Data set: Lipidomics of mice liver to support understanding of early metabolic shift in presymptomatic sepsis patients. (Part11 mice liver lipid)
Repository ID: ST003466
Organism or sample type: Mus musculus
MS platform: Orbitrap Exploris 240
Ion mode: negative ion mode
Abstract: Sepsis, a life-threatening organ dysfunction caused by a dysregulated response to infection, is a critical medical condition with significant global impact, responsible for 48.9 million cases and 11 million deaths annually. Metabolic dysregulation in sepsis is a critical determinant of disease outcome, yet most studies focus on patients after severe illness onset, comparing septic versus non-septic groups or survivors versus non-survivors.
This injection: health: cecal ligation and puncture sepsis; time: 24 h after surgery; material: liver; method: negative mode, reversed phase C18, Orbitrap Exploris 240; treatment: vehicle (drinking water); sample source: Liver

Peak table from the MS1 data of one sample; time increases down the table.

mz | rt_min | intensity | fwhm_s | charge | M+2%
964.539 | 6.74 | 3.9e5 | 10 | - | -
843.533 | 6.74 | 2.5e5 | 11 | - | -
201.071 | 6.74 | 1.7e5 | 10 | - | -
791.541 | 6.74 | 1.7e5 | 4 | - | -
877.215 | 6.74 | 1.7e5 | 10 | - | -
507.294 | 6.74 | 8.1e4 | 21 | - | -
1162.486 | 6.74 | 7.2e4 | 7 | - | -
960.479 | 6.74 | 6.6e4 | 11 | - | -
712.492 | 6.75 | 3.3e5 | 7 | 1 | -
727.107 | 6.75 | 3.2e5 | 7 | 1 | 53
996.492 | 6.75 | 1.7e5 | 10 | - | -
1034.531 | 6.75 | 7.9e4 | 9 | - | -
227.495 | 6.75 | 7.9e4 | 11 | - | -
828.566 | 6.75 | 7.2e4 | 7 | - | -
203.087 | 6.77 | 3.2e5 | 10 | - | -
904.527 | 6.77 | 1.8e5 | 9 | - | -
203.074 | 6.77 | 1.8e5 | 7 | - | -
966.542 | 6.77 | 1.5e5 | 9 | 1 | -
1037.493 | 6.77 | 1.5e5 | 9 | - | -
806.494 | 6.77 | 1.4e5 | 9 | 1 | -
212.644 | 6.77 | 1.3e5 | 7 | - | -
985.541 | 6.77 | 1.2e5 | 10 | - | -
863.537 | 6.77 | 1.2e5 | 10 | 1 | -
212.894 | 6.77 | 7.4e4 | 9 | - | -
291.200 | 6.77 | 6.4e4 | 13 | - | -
790.542 | 6.78 | 2.0e5 | 7 | - | -
999.494 | 6.78 | 1.2e5 | 8 | - | -
535.289 | 6.78 | 9.7e4 | 24 | - | -
868.466 | 6.78 | 7.8e4 | 11 | - | -
988.479 | 6.78 | 6.7e4 | 6 | - | -
491.359 | 6.79 | 3.8e5 | 16 | 1 | -
607.328 | 6.79 | 3.1e5 | 25 | 1 | -
997.501 | 6.79 | 1.4e5 | 11 | - | -
878.215 | 6.79 | 1.2e5 | 10 | - | -
724.493 | 6.79 | 9.4e4 | 7 | - | -
869.555 | 6.79 | 9.1e4 | 10 | - | -
449.312 | 6.79 | 8.5e4 | 10 | - | -
417.207 | 6.79 | 8.0e4 | 10 | - | -
844.537 | 6.79 | 7.4e4 | 12 | - | -
1171.443 | 6.79 | 6.3e4 | 14 | - | -
